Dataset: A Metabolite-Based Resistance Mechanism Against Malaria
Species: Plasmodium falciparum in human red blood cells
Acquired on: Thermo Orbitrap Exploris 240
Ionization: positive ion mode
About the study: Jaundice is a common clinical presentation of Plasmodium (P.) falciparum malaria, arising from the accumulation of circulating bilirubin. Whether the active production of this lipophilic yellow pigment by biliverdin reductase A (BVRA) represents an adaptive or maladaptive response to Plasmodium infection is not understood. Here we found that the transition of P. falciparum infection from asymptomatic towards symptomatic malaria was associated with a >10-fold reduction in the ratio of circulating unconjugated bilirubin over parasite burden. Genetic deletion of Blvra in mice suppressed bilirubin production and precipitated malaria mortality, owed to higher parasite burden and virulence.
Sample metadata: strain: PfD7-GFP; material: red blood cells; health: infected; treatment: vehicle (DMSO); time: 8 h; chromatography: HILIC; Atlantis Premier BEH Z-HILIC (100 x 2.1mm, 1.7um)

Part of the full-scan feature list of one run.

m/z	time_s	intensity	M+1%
779.3355	933	1.7e5	-
794.5234	933	1.6e5	-
758.2996	933	1.5e5	-
756.9502	933	1.4e5	-
837.9417	934	3.3e5	-
723.2875	934	3.2e5	-
840.1653	934	3.1e5	-
721.0487	934	2.6e5	-
797.6318	934	2.2e5	-
885.7429	934	2.1e5	-
793.9446	934	2.1e5	-
800.2616	934	2.0e5	-
887.8780	934	1.9e5	-
888.7620	934	1.7e5	-
837.4971	934	1.5e5	-
800.4716	934	1.2e5	-
800.0488	934	3.3e5	-
857.1675	934	3.3e5	-
801.9952	934	2.1e5	-
896.7599	934	1.7e5	-
891.2353	935	4.8e5	-
723.2398	935	3.7e5	-
794.6820	935	3.0e5	56
894.0539	935	2.9e5	-
844.8308	935	2.4e5	-
887.9386	935	2.0e5	-
794.1546	935	2.0e5	-
836.4454	935	1.9e5	-
840.8325	935	1.7e5	-
801.2081	935	1.2e5	-
897.8204	935	1.0e5	-
798.2627	936	4.4e5	-
892.0571	936	3.9e5	-
893.9365	936	2.8e5	-
838.2193	936	2.6e5	-
891.4688	936	2.6e5	-
838.4976	936	2.6e5	152
797.8416	936	2.4e5	-
844.0550	936	2.1e5	-
886.6443	936	2.0e5	-
888.9375	936	2.0e5	-
837.3298	936	1.9e5	-
802.3144	936	1.8e5	-
755.0976	936	1.6e5	-
849.1078	936	1.1e5	-
844.2184	937	2.7e5	-
794.9990	937	2.4e5	-
799.7864	937	2.0e5	-
688.5470	937	1.7e5	-
802.3651	937	1.7e5	-
756.4995	938	4.0e5	-
796.6848	938	3.3e5	-
838.2759	938	3.0e5	-
642.3921	938	2.7e5	-
888.8797	938	2.7e5	-
887.2316	938	2.7e5	-
723.4307	938	2.4e5	-
839.4418	938	2.2e5	-
850.1114	938	2.1e5	-
837.2199	938	1.7e5	-
858.1705	938	1.6e5	-
813.2671	938	1.6e5	-
801.4170	938	1.5e5	-
760.2499	938	1.5e5	-
98.9744	938	1.1e5	-
795.3684	939	2.4e5	-
839.7225	939	2.4e5	-
844.9418	939	2.1e5	-
795.9469	939	2.0e5	-
757.7015	939	1.9e5	-
798.7365	939	1.7e5	-
889.2325	939	1.3e5	-
88.5855	939	1.2e5	-
203.2226	939	1.0e5	-
757.6018	940	5.7e5	-
838.1637	940	5.0e5	-
298.1868	940	4.4e5	-
723.1922	940	3.2e5	-
793.2092	940	2.0e5	-
758.0503	940	1.9e5	-
858.3373	940	1.7e5	-
889.1761	940	1.4e5	-
894.1717	941	3.4e5	-
839.0529	941	3.2e5	-
892.8207	941	2.1e5	-
805.4238	941	2.0e5	-
688.5017	941	2.0e5	-
799.8384	941	2.0e5	-
838.5538	941	1.7e5	-
723.1439	941	1.5e5	-
805.4745	941	1.4e5	-
794.4191	941	1.4e5	-
794.4723	941	1.1e5	-
185.9830	942	5.0e5	-
886.3512	942	2.6e5	-
802.4197	942	2.5e5	-
888.9975	942	1.7e5	-
721.5262	943	4.5e5	-
794.8414	943	4.1e5	-
798.0002	943	4.0e5	-
842.8895	943	3.6e5	-
894.1123	943	3.4e5	-
846.7186	943	3.0e5	-
487.2124	943	2.3e5	-
793.9457	943	1.8e5	-
846.8858	943	1.7e5	-
887.6431	943	1.3e5	-
759.8483	943	1.2e5	-
803.9972	943	1.2e5	-
759.6518	944	4.6e5	-
891.4114	944	3.9e5	-
846.6089	944	2.5e5	-
796.4732	944	2.5e5	-
838.4412	944	1.7e5	-
800.5784	944	1.6e5	-
848.1087	944	1.5e5	-
838.9426	945	5.5e5	-
795.6314	945	3.6e5	-
798.3686	945	3.5e5	-
844.7753	945	2.8e5	-
840.1105	945	2.5e5	-
799.9964	945	2.4e5	-
847.0505	945	2.3e5	58
893.8187	945	2.0e5	-
795.2084	945	1.6e5	-
794.3677	946	3.0e5	-
838.6645	946	2.8e5	-
893.6453	946	2.6e5	-
885.3513	946	2.4e5	-
793.8378	946	2.2e5	-
798.8939	946	1.9e5	-
858.2814	946	1.5e5	-
68.1291	947	6.2e5	-
796.3674	947	6.2e5	-
794.0496	947	5.0e5	-
794.7352	947	5.0e5	40
838.8867	947	4.7e5	-
798.5788	947	4.7e5	-
797.7894	947	3.8e5	-
889.1144	947	2.5e5	-
98.9679	947	2.2e5	-
885.7981	947	2.0e5	-
888.1736	947	6.2e5	-
844.4408	947	5.1e5	-
759.7029	947	4.4e5	-
890.1163	947	3.9e5	-
843.1092	947	3.7e5	-
887.9389	947	3.3e5	-
857.6694	947	3.3e5	-
798.6313	947	3.2e5	-
756.5505	947	3.2e5	-
891.5260	947	3.1e5	-
839.3322	947	2.8e5	-
799.7364	947	2.8e5	-
759.7519	947	2.6e5	-
796.5775	947	2.5e5	-
813.1095	947	2.5e5	-
839.5540	947	2.4e5	-
794.2078	947	2.2e5	-
755.1984	947	2.0e5	-
843.1653	947	1.7e5	-
889.9985	948	6.4e5	-
857.3680	948	6.0e5	-
890.3516	948	5.4e5	-
838.0521	948	5.0e5	61
794.6835	948	4.7e5	-
891.2944	948	4.4e5	-
890.0579	948	4.1e5	-
93.4759	948	3.2e5	-
888.9388	948	3.2e5	-
503.3181	948	3.1e5	-
893.8769	948	2.8e5	-
93.4698	948	2.5e5	-
98.9745	948	2.4e5	-
188.1277	948	2.3e5	-
837.1098	948	2.3e5	65
756.6505	948	2.3e5	-
837.2765	948	2.3e5	-
756.9509	948	2.0e5	-
98.9614	948	1.8e5	-
93.5006	948	1.7e5	-
714.7242	948	1.6e5	-
651.1096	948	1.5e5	-
894.0553	949	5.7e5	-
797.9480	949	4.4e5	-
793.9971	949	3.5e5	-
888.3501	949	3.3e5	-
890.2927	949	3.3e5	-
887.5862	949	3.2e5	-
793.2606	949	2.9e5	-
666.0696	949	2.8e5	-
837.3309	949	2.7e5	-
839.3873	949	2.5e5	-
858.4493	949	2.4e5	-
887.1138	949	2.4e5	-
688.6388	949	2.3e5	-
886.7045	949	2.2e5	89
857.0667	949	2.2e5	-
68.2406	949	2.0e5	-
849.3301	949	2.0e5	-
